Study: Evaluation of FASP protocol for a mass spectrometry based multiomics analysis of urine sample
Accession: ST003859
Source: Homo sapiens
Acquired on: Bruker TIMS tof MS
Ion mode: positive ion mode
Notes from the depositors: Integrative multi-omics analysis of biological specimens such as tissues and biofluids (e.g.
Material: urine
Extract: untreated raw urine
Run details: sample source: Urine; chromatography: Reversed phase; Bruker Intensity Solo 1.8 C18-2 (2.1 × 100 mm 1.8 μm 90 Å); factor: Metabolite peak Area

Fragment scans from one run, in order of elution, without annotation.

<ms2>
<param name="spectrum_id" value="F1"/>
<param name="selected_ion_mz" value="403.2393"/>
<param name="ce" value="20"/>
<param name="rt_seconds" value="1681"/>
<MZ>81.0278 112.9670 131.9962 191.9946 210.9317 215.0375 352.0816 368.3802 403.2422</MZ>
<intensity>152 152 152 152 152 152 152 152 999</intensity>
</ms2>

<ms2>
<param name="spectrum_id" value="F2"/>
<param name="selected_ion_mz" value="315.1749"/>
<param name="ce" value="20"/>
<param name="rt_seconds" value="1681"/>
<MZ>82.1067 98.9446 133.1326 148.9192 151.1115 153.9221 156.9318 159.0136 167.9167 178.2110 181.8614 189.2366 191.9293 257.2428 257.7773 270.0943 271.9936 290.3607</MZ>
<intensity>204 204 204 863 204 204 204 999 522 204 204 204 204 636 204 204 204 204</intensity>
</ms2>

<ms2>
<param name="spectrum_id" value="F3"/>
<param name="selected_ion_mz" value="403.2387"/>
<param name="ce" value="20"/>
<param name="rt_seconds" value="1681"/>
<MZ>46.9679 79.9899 111.9935 147.0775 188.2002 271.2268 283.2516 287.3262 312.2399 371.8636 403.2386</MZ>
<intensity>264 264 264 264 264 264 999 264 264 264 911</intensity>
</ms2>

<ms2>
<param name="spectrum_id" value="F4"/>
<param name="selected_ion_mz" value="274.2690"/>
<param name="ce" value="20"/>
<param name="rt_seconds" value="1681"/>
<MZ>40.0094 61.0110 118.9720 121.1278 123.0435 123.9919 158.9350 206.7615 217.8052 274.2706</MZ>
<intensity>110 512 682 110 999 110 353 110 110 962</intensity>
</ms2>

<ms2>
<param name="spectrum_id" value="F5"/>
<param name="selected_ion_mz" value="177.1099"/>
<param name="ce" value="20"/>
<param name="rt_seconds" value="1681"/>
<MZ>83.0207 92.0313 117.9321 153.8597</MZ>
<intensity>173 173 999 173</intensity>
</ms2>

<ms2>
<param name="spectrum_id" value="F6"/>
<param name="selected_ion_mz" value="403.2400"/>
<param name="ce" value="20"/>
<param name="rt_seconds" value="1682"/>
<MZ>103.0465 151.1095 180.0959 191.1223 192.9257 250.8049 251.0264 313.3602 315.8972 346.0677 355.2680 381.3002 398.7121 403.2386</MZ>
<intensity>150 150 150 150 150 150 150 150 150 150 150 150 150 999</intensity>
</ms2>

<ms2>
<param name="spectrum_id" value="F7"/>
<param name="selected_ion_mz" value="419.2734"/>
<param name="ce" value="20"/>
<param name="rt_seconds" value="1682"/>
<MZ>65.0942 142.0135 160.9741 177.8587 202.1276 210.2156 247.1444 247.2284 286.0169 342.1491 366.6657 392.0585 419.2687</MZ>
<intensity>74 74 74 74 74 74 74 74 74 74 74 74 999</intensity>
</ms2>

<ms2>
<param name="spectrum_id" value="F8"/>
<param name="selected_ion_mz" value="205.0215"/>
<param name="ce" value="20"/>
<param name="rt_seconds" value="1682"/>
<MZ>55.0156 136.0811 159.0654 167.0446</MZ>
<intensity>321 999 321 321</intensity>
</ms2>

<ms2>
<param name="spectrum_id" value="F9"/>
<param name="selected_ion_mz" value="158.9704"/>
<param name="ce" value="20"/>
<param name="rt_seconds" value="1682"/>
<MZ>43.6154 45.5802 51.1953 55.0599 55.9427 56.9406 61.4614 67.1905 110.3100 115.0057 115.0634 120.9480 126.8964</MZ>
<intensity>130 130 130 130 405 999 130 130 130 608 246 130 130</intensity>
</ms2>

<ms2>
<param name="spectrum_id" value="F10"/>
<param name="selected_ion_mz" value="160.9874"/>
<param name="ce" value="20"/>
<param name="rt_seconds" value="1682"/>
<MZ>55.9339 69.4496 79.0033 103.7929 104.5629 116.6177 142.3546 146.7080 149.9544</MZ>
<intensity>999 166 166 166 166 166 166 166 166</intensity>
</ms2>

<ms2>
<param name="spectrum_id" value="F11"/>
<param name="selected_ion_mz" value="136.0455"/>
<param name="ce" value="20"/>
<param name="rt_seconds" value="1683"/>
<MZ>41.0631 41.7853 43.8274 67.7224 77.3469 107.3163 116.6755 131.8157</MZ>
<intensity>999 999 999 999 999 999 999 999</intensity>
</ms2>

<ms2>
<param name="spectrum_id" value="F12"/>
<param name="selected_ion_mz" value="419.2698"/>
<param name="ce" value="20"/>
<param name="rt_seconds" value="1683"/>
<MZ>66.9305 71.0842 73.9460 156.0117 167.8093 175.0749 223.8259 230.0841 238.1206 241.9388 260.0433 261.2613 264.2575 278.7801 297.8268 301.8998 317.9318 419.2645</MZ>
<intensity>99 999 99 99 99 296 395 99 110 99 99 99 99 99 373 209 406 637</intensity>
</ms2>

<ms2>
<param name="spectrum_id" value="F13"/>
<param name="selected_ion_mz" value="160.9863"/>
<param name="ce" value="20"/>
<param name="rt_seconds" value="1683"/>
<MZ>52.9807 63.9605 85.9474 115.0509 139.9290 156.1609</MZ>
<intensity>166 166 166 999 166 166</intensity>
</ms2>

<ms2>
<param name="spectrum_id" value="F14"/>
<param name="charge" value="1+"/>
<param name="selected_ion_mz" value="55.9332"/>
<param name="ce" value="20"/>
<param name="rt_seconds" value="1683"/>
<MZ>42.5364 48.5318 55.9345</MZ>
<intensity>90 90 999</intensity>
</ms2>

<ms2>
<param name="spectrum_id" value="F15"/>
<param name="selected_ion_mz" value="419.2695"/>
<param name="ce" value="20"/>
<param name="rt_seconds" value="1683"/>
<MZ>61.0370 80.9426 164.9548 169.8515 184.1343 185.0782 195.9545 206.0277 236.9772 244.1342 246.9644 261.2157 290.7947 299.7992 304.9592 322.9195 333.9395 419.2706</MZ>
<intensity>195 122 31 31 31 31 31 31 31 31 132 171 31 31 31 31 31 999</intensity>
</ms2>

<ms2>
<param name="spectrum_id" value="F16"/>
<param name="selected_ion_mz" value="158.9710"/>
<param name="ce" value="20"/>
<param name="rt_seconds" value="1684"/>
<MZ>45.9822 53.0359 55.9337 123.9673 125.0371</MZ>
<intensity>176 999 862 176 176</intensity>
</ms2>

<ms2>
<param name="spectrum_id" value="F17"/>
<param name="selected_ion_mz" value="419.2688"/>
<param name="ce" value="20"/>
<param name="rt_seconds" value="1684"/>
<MZ>46.0760 119.1536 124.1266 213.7855 231.8182 255.9285 275.8957 303.7980 308.8581 322.0558 334.1089 349.3501 419.2718</MZ>
<intensity>95 95 95 95 95 95 95 221 95 95 95 95 999</intensity>
</ms2>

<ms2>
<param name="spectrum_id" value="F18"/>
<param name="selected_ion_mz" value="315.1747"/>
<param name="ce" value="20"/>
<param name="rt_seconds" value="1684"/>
<MZ>55.0156 117.9062 118.0478 124.8650 143.1033 148.0704 152.0519 159.0169 162.1248 176.7829 188.1485 212.9361 249.2044 260.9572 287.2196 299.2937 305.8436 307.2740</MZ>
<intensity>152 898 152 152 677 152 152 372 152 152 152 999 152 610 152 559 152 660</intensity>
</ms2>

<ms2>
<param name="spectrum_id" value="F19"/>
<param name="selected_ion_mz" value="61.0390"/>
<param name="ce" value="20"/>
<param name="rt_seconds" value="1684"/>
<MZ>41.5256 43.9829 44.7878 59.1183</MZ>
<intensity>164 999 164 164</intensity>
</ms2>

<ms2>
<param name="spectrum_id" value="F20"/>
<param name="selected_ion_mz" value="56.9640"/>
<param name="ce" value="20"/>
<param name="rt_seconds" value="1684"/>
<MZ>43.0629 47.3976 51.7455</MZ>
<intensity>999 999 999</intensity>
</ms2>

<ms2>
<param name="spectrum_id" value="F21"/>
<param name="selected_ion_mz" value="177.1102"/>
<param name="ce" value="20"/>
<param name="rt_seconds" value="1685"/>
<MZ>55.9309 56.9403 60.9842 88.0821 91.0523 91.1018 140.8844 167.8256</MZ>
<intensity>327 327 999 173 960 173 173 173</intensity>
</ms2>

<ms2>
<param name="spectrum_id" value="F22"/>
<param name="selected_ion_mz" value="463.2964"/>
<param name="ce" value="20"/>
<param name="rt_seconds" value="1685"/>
<MZ>57.9926 93.1171 112.1000 196.0114 253.1476 282.9101 305.2447 311.2878 344.7590 361.8900 368.2836 384.8008 395.1049 395.4049 395.6643 401.9920 410.9374 463.2927</MZ>
<intensity>108 108 108 759 108 108 108 433 108 385 108 108 108 108 108 445 108 999</intensity>
</ms2>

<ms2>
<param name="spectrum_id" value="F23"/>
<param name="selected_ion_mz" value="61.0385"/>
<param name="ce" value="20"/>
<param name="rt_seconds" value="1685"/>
<MZ>43.9819</MZ>
<intensity>999</intensity>
</ms2>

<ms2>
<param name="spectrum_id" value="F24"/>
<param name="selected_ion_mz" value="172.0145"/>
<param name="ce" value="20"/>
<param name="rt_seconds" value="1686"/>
<MZ>46.0643 52.5354 52.6574 55.4197 66.8585 69.6029 70.5344 82.4374 90.4310 96.4960 96.7154 99.9352 111.6744 152.9613</MZ>
<intensity>999 290 290 290 290 290 290 290 290 290 290 290 290 870</intensity>
</ms2>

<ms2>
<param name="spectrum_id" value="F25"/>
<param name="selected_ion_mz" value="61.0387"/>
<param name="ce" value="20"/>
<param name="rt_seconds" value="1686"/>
<MZ>41.4527</MZ>
<intensity>999</intensity>
</ms2>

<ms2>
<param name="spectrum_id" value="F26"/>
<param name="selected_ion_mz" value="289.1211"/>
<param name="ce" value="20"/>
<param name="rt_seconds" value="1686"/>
<MZ>46.9701 47.9467 78.0785 98.0835 108.1417 111.0140 132.0467 132.9023 136.1821 175.0298 195.9921 249.1895 269.9290 274.1805</MZ>
<intensity>132 132 132 132 132 999 132 925 132 132 485 132 132 132</intensity>
</ms2>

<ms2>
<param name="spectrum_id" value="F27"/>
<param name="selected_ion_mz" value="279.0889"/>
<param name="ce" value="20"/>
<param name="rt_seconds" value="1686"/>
<MZ>49.9079 54.0777 55.9348 73.9217 114.9553 114.9825 118.9439 128.9590 135.9422 152.0562 158.9711 160.9604 178.9731 178.9950 192.9978 201.0450 205.0094 236.2202</MZ>
<intensity>86 86 342 86 314 400 333 371 342 247 999 333 371 247 304 276 476 390</intensity>
</ms2>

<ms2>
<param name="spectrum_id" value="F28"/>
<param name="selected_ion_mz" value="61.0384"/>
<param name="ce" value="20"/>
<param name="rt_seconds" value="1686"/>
<MZ>43.7588 43.9825 46.4866 52.4352 52.6448 57.8491</MZ>
<intensity>191 999 191 191 191 191</intensity>
</ms2>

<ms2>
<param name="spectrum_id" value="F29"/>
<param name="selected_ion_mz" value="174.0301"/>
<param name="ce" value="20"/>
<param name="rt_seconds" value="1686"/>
<MZ>74.0325 86.8679 115.1154 154.9495</MZ>
<intensity>999 999 999 999</intensity>
</ms2>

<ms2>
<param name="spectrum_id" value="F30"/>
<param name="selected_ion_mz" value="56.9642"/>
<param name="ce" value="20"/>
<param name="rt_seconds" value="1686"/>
<MZ>41.1154 42.1702 50.8091</MZ>
<intensity>999 999 999</intensity>
</ms2>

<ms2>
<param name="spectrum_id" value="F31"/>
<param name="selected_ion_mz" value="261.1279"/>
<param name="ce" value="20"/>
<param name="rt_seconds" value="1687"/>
<MZ>41.0087 51.9549 68.9607 84.9538 91.0599 157.0401 164.0134 185.2300 219.0689 261.1255</MZ>
<intensity>77 359 282 427 316 85 77 77 77 999</intensity>
</ms2>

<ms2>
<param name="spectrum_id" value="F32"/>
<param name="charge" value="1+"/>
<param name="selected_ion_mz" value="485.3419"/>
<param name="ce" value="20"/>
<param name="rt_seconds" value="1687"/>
<MZ>45.0362 71.0835 85.0493 121.0590 140.9702 156.9767 170.9512 189.0507 270.3165 281.9275 335.1152 337.0284 403.7494 404.1221 422.8947 468.9740 473.2314 475.3125</MZ>
<intensity>999 961 170 735 170 603 170 170 170 170 170 170 170 170 170 170 170 170</intensity>
</ms2>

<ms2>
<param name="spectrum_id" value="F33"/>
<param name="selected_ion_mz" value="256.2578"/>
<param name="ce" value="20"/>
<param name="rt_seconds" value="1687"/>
<MZ>45.0324 48.0513 57.0677 67.9826 73.9690 86.9147 98.9840 152.9822 161.8347 173.9895 194.7748 216.9779 247.9134 254.2365</MZ>
<intensity>912 195 999 195 195 195 760 543 195 195 195 195 195 195</intensity>
</ms2>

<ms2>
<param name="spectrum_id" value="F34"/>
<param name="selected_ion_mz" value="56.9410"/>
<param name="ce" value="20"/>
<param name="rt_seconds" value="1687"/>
<MZ>40.3251 42.4166 46.3838 53.8894</MZ>
<intensity>999 999 999 999</intensity>
</ms2>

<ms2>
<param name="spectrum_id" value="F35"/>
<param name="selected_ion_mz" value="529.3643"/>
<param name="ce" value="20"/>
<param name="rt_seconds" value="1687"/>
<MZ>45.0333 130.8934 134.1647 153.1742 163.1510 173.8735 177.1112 194.0582 231.1343 249.2117 285.0927 288.8007 373.3259 455.3507 470.9366 495.4507 529.3578</MZ>
<intensity>999 103 103 103 103 103 505 103 103 517 103 368 103 103 103 103 356</intensity>
</ms2>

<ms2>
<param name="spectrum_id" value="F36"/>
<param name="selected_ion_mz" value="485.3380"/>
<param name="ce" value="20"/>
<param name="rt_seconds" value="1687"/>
<MZ>45.0322 46.0386 75.0203 76.8721 92.0162 195.2511 237.8297 241.7237 256.2560 262.9535 265.8337 271.1540 334.3791 336.2552 350.8760 359.2040 404.8654 407.8776</MZ>
<intensity>999 170 49 49 49 49 49 49 154 49 49 302 49 198 121 241 159 198</intensity>
</ms2>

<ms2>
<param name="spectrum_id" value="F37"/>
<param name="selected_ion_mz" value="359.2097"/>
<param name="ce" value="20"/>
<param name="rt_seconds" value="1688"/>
<MZ>74.8897 85.0957 130.8934 137.1062 164.9346 171.8896 174.0808 201.2147 206.8564 227.9477 284.0957 313.1766 339.7983</MZ>
<intensity>333 333 333 333 333 333 333 333 333 999 333 333 333</intensity>
</ms2>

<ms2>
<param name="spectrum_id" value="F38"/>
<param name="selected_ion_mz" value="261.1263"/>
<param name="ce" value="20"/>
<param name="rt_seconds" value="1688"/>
<MZ>96.1135 107.8657 110.9762 120.0405 121.1590 157.1583 167.1584 172.9814 200.0215 205.8630 215.1620 221.0297 224.2237 227.9292 231.2681 261.1275</MZ>
<intensity>83 83 102 92 83 83 83 83 83 83 83 83 83 83 83 999</intensity>
</ms2>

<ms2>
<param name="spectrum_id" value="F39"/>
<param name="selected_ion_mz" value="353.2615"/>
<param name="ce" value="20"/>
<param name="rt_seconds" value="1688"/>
<MZ>42.0040 45.0322 130.8970 140.0666 152.9017 174.1886 231.8658 233.8964 266.1464 286.7084 353.2591</MZ>
<intensity>125 999 125 347 805 125 555 139 125 125 541</intensity>
</ms2>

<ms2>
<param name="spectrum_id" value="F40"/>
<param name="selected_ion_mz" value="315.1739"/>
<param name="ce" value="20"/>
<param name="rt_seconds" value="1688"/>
<MZ>42.0071 43.0538 55.9334 56.0566 65.0917 77.9674 158.8237 192.9104 222.1199 231.0602 238.0023 258.1790 283.9050</MZ>
<intensity>150 666 533 999 150 150 150 966 150 150 549 333 150</intensity>
</ms2>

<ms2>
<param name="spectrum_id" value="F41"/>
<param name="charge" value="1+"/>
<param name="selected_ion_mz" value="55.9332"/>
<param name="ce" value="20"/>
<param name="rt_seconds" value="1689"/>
<MZ>54.3369</MZ>
<intensity>999</intensity>
</ms2>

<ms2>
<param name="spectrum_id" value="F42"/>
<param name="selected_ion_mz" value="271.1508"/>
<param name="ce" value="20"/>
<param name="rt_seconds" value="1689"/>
<MZ>45.0364 55.9330 56.9431 111.9403 133.9011 201.1724</MZ>
<intensity>759 999 574 166 666 166</intensity>
</ms2>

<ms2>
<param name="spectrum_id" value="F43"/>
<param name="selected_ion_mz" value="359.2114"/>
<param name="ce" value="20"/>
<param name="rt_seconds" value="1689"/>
<MZ>51.9628 69.0559 71.0848 83.0194 102.8551 110.0988 123.1145 180.9760 183.0457 209.0322 214.8163 217.1261 221.0080 222.0871 252.1608 257.0083 312.1372 359.2126</MZ>
<intensity>117 117 636 739 117 117 584 428 506 117 130 117 545 117 117 117 117 999</intensity>
</ms2>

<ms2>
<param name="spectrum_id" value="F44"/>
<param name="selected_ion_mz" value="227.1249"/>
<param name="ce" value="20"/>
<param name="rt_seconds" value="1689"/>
<MZ>41.4105 42.1009 42.5692 44.3178 50.4870 50.7285 58.9625 61.8736 78.2897 92.1127 93.0699 97.2013 124.4719 133.5973 141.3792 151.2970 162.7297 163.4242</MZ>
<intensity>460 180 180 180 180 180 180 180 180 180 999 180 180 180 180 180 180 180</intensity>
</ms2>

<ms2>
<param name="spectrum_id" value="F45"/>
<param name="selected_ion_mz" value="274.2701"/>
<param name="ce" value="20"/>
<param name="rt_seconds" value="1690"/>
<MZ>40.0074 54.9463 93.1292 122.9161 134.0773 152.9720 183.8955 189.8876 194.9874 198.9050 202.0539 217.0335 219.2620 240.2061 274.2722</MZ>
<intensity>209 232 209 209 209 209 209 859 999 209 209 232 209 209 720</intensity>
</ms2>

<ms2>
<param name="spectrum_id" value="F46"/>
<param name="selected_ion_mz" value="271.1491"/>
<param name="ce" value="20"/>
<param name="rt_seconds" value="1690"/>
<MZ>44.0578 55.9804 76.0283 106.1472 112.9901 121.9457 124.1354 149.9029 160.9063 184.0149 185.1313 232.0384 242.2397 252.1558</MZ>
<intensity>999 170 170 170 641 170 170 434 189 170 980 170 415 170</intensity>
</ms2>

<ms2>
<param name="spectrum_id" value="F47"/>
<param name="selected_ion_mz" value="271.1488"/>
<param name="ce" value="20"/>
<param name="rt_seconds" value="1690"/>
<MZ>43.0287 57.0688 59.0313 107.9604 122.9475 150.9415 153.0147 184.9419 193.9317 199.0976 232.0647 246.1028</MZ>
<intensity>874 999 161 161 161 161 161 428 446 696 161 161</intensity>
</ms2>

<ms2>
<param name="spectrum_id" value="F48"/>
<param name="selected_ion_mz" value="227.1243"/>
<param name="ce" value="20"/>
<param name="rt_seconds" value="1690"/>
<MZ>45.0325 52.7384 53.8685 67.5530 96.1628 109.6770 127.5062 131.2388 169.9007 174.3380 204.1033 210.4663</MZ>
<intensity>999 73 146 73 73 73 73 73 73 73 73 73</intensity>
</ms2>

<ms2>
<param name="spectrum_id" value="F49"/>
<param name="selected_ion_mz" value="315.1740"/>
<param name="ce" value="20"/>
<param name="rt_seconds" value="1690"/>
<MZ>67.0231 85.0640 117.0765 135.8814 162.1768 209.9350 215.9650 248.1585 273.9932 284.8379 304.3666</MZ>
<intensity>237 999 237 237 237 868 237 237 237 237 237</intensity>
</ms2>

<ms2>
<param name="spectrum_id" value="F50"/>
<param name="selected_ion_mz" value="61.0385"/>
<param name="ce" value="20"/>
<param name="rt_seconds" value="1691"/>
<MZ>54.0777</MZ>
<intensity>999</intensity>
</ms2>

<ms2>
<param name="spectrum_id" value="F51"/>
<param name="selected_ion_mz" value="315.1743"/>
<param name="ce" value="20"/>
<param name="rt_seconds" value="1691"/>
<MZ>45.0332 47.9032 118.9787 177.9257 191.9620 210.1814 214.9085 234.9348 259.3139 283.2486 300.0605</MZ>
<intensity>999 214 214 214 214 214 214 214 214 214 214</intensity>
</ms2>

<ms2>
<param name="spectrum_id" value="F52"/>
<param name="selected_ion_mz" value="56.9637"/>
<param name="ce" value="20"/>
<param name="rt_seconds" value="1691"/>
<MZ>52.0717</MZ>
<intensity>999</intensity>
</ms2>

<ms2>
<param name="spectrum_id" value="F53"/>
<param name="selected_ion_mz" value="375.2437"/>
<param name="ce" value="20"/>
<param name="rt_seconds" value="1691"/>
<MZ>57.0708 118.0342 135.0037 139.0732 154.0388 225.9142 249.1030 256.1649 285.1139 318.1579 356.8814 375.2432</MZ>
<intensity>229 38 224 38 144 199 165 38 38 123 38 999</intensity>
</ms2>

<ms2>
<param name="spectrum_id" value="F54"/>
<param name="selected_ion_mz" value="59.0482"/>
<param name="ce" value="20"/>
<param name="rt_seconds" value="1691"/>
<MZ>43.0166 46.2469 48.1210 54.6130 56.7829</MZ>
<intensity>999 166 166 166 166</intensity>
</ms2>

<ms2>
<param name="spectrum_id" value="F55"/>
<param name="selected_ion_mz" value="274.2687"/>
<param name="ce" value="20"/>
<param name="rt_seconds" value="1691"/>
<MZ>54.9457 57.0698 109.9933 111.9769 147.0375 210.2156 231.9474 236.1795 274.2672</MZ>
<intensity>227 625 73 73 73 73 73 73 999</intensity>
</ms2>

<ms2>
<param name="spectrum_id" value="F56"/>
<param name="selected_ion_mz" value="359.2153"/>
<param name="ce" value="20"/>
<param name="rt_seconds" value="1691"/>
<MZ>57.0698 195.8401 251.2581 269.8670 295.8986 296.2880 296.9108 348.8127 359.2174</MZ>
<intensity>740 155 155 155 155 155 448 155 999</intensity>
</ms2>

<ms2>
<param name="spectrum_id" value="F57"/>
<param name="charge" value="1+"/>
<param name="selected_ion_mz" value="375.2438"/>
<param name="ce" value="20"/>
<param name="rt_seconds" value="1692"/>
<MZ>45.9396 47.9816 53.0562 87.8668 104.9458 160.8525 186.9861 190.2368 211.9831 238.7419 253.9610 267.2321 275.9479 301.1069 342.8007 363.3776 368.1871 375.2466</MZ>
<intensity>21 21 21 21 21 21 21 21 21 21 21 21 21 21 21 21 21 999</intensity>
</ms2>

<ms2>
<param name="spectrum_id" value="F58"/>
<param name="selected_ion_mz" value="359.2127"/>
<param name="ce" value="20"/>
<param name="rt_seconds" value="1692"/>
<MZ>43.0570 57.0688 81.0745 83.0206 92.8746 159.0042 175.9062 177.8083 203.9910 209.7646 220.2312 235.9132 240.0240 259.9876 265.9034 289.9537 342.8705 359.2130</MZ>
<intensity>677 457 880 999 152 372 999 152 152 152 152 610 982 152 999 152 152 372</intensity>
</ms2>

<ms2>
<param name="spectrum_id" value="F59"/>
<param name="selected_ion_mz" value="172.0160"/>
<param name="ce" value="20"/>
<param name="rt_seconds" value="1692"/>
<MZ>42.6236 43.0536 52.3010 66.2584 69.7263 85.2001 86.5780 96.7262 116.9371 127.1798 151.9899</MZ>
<intensity>161 999 161 161 161 161 161 178 161 161 161</intensity>
</ms2>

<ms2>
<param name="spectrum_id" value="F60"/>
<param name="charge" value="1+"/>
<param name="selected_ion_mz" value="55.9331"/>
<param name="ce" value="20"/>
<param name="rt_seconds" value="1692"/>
<MZ>45.4635 55.9332</MZ>
<intensity>214 999</intensity>
</ms2>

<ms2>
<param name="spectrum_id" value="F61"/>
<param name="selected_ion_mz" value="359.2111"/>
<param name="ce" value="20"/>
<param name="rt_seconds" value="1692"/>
<MZ>57.0390 81.0688 83.0866 100.8643 126.0586 154.8595 161.1816 186.0845 219.7976 299.3585 314.1230 316.2101 359.2155</MZ>
<intensity>123 520 999 123 123 123 123 123 123 123 123 123 547</intensity>
</ms2>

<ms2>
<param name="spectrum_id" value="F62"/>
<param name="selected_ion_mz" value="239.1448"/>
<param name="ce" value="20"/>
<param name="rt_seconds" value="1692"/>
<MZ>40.5190 45.0310 46.9819 61.4195 74.3791 98.3826 99.5961 101.9057 108.4230 110.2968 152.1023 164.9598 165.5367 167.7604 174.2550 176.1190 205.7007 210.9683</MZ>
<intensity>180 999 180 180 180 180 180 180 180 180 200 220 180 180 180 180 180 559</intensity>
</ms2>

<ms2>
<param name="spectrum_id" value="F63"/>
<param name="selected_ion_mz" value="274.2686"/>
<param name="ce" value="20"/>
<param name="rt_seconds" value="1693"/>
<MZ>53.9368 70.9984 91.0898 95.9379 100.9499 123.0395 157.8270 215.9235</MZ>
<intensity>575 999 225 225 575 874 225 225</intensity>
</ms2>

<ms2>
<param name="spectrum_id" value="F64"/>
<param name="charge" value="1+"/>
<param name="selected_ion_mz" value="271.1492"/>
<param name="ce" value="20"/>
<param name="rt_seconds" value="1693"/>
<MZ>43.0555 55.9343 64.0007 113.9590 114.8982 117.0888 175.9355 186.1081 209.9373 210.9632 244.9703 254.2442 266.7981</MZ>
<intensity>864 270 101 157 225 471 101 101 640 382 359 999 101</intensity>
</ms2>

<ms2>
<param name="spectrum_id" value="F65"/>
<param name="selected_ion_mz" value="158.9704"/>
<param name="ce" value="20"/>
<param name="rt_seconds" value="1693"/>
<MZ>40.0372 55.9334 56.9401 59.0485 70.9563</MZ>
<intensity>102 738 999 579 352</intensity>
</ms2>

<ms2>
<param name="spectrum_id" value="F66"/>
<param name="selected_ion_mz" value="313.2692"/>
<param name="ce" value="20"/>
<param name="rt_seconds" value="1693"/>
<MZ>67.0875 102.9460 109.9191 136.1821 199.9882 221.8202 251.2083 262.8694 288.8147</MZ>
<intensity>529 999 587 529 529 529 529 529 529</intensity>
</ms2>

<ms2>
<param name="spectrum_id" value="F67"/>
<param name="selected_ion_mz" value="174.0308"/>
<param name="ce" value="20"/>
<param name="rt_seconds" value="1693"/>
<MZ>43.0193 56.9635 80.0349 118.0922 141.1158</MZ>
<intensity>300 999 112 112 112</intensity>
</ms2>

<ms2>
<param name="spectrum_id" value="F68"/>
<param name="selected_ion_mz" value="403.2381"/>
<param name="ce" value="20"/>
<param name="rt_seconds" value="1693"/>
<MZ>53.9391 79.0033 90.0965 111.0938 120.0095 139.0340 143.0605 195.2335 310.0331 337.9004 337.9899 403.2405</MZ>
<intensity>214 214 214 214 214 999 214 214 214 214 214 975</intensity>
</ms2>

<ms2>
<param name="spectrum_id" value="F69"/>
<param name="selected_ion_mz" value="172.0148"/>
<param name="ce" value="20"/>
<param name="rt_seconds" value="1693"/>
<MZ>49.9168 55.0530 75.1075 88.9545 92.9867 122.0325</MZ>
<intensity>170 999 170 170 170 170</intensity>
</ms2>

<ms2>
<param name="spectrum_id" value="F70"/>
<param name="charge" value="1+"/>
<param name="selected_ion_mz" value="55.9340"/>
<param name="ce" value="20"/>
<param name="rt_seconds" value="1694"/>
<MZ>47.0563</MZ>
<intensity>999</intensity>
</ms2>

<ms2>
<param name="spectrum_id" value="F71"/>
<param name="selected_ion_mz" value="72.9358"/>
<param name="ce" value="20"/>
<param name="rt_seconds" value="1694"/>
<MZ>45.4953 48.7072 50.9683 55.9335 59.3397 61.1463 63.6667 65.6610</MZ>
<intensity>173 173 173 999 192 173 173 173</intensity>
</ms2>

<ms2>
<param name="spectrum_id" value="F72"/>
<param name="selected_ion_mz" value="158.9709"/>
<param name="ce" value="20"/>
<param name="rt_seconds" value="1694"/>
<MZ>45.2677 45.6078 47.2149 55.9334 56.9407 64.7865 65.1830 72.7721 98.8165 115.1694 117.3385 123.2404 128.2919 143.3351</MZ>
<intensity>250 250 250 250 999 250 250 250 250 250 250 250 250 250</intensity>
</ms2>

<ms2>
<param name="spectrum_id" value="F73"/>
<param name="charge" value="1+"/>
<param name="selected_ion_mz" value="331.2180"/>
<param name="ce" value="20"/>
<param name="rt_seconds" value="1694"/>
<MZ>55.9333 70.0628 120.9554 123.1148 130.9735 132.9061 132.9909 151.9102 176.0464 178.9191 192.0617 193.9621 198.9254 212.9802 259.0781 296.2020 313.2717 331.2188</MZ>
<intensity>96 103 154 157 51 87 80 145 154 51 167 90 67 84 58 74 112 999</intensity>
</ms2>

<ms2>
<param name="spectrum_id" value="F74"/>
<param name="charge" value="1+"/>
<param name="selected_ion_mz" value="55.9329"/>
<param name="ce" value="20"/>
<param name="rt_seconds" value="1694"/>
<MZ>44.7626 47.8423</MZ>
<intensity>999 999</intensity>
</ms2>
